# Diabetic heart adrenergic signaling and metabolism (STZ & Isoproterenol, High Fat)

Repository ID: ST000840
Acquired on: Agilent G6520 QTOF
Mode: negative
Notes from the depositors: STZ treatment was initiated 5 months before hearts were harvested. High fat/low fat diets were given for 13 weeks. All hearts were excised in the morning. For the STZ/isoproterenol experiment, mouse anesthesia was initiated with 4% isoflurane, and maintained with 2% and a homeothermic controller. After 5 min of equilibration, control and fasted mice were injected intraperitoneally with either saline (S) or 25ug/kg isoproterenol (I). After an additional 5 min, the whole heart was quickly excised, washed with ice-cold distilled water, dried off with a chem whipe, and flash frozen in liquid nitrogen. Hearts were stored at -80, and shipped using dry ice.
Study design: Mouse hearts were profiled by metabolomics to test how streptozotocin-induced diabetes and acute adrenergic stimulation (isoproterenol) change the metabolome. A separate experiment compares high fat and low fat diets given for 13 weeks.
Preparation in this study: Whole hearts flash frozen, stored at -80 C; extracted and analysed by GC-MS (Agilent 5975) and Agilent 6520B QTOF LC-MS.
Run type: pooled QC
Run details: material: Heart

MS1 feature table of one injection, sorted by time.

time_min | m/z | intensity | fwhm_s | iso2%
30.68 | 280.224 | 8.5e2 | 10 | -
30.72 | 873.536 | 9.7e2 | 14 | -
30.72 | 759.540 | 9.2e2 | 34 | -
30.73 | 407.140 | 1.0e3 | 58 | -
30.75 | 275.095 | 9.0e2 | 43 | -
30.75 | 858.489 | 8.6e2 | 87 | -
30.77 | 892.458 | 1.1e3 | 38 | -
30.77 | 257.912 | 1.0e3 | 92 | -
30.77 | 762.494 | 1.0e3 | 10 | -
30.77 | 781.476 | 9.9e2 | 20 | -
30.77 | 247.034 | 8.7e2 | 6 | -
30.83 | 673.457 | 1.6e3 | 105 | -
30.87 | 830.464 | 1.1e3 | 96 | -
30.88 | 233.032 | 1.1e3 | 46 | -
30.88 | 793.543 | 1.1e3 | 56 | -
30.88 | 289.043 | 1.0e3 | 8 | -
30.92 | 892.565 | 9.5e2 | 24 | -
30.93 | 465.107 | 1.2e3 | 95 | -
30.93 | 701.466 | 8.7e2 | 11 | -
30.97 | 959.946 | 1.1e3 | 9 | -
30.98 | 762.498 | 9.2e2 | 12 | -
31.02 | 892.458 | 1.2e3 | 6 | -
31.02 | 797.518 | 1.1e3 | 117 | -
31.05 | 732.494 | 8.9e2 | 27 | -
31.05 | 289.048 | 8.9e2 | 12 | -
31.11 | 742.501 | 1.3e3 | 45 | -
31.13 | 247.036 | 9.9e2 | 31 | -
31.13 | 744.525 | 8.5e2 | 46 | -
31.15 | 422.211 | 8.6e2 | 82 | -
31.18 | 873.556 | 9.6e2 | 33 | -
31.20 | 892.458 | 9.4e2 | 43 | -
31.23 | 256.223 | 8.6e2 | 52 | -
31.25 | 741.499 | 4.0e3 | 49 | -
31.25 | 797.524 | 9.2e2 | 17 | -
31.26 | 958.197 | 9.9e2 | 10 | -
31.30 | 289.045 | 1.0e3 | 19 | -
31.35 | 755.461 | 1.1e3 | 56 | -
31.36 | 807.968 | 1.5e3 | 12 | -
31.36 | 759.537 | 1.2e3 | 56 | -
31.38 | 724.496 | 2.6e3 | 137 | -
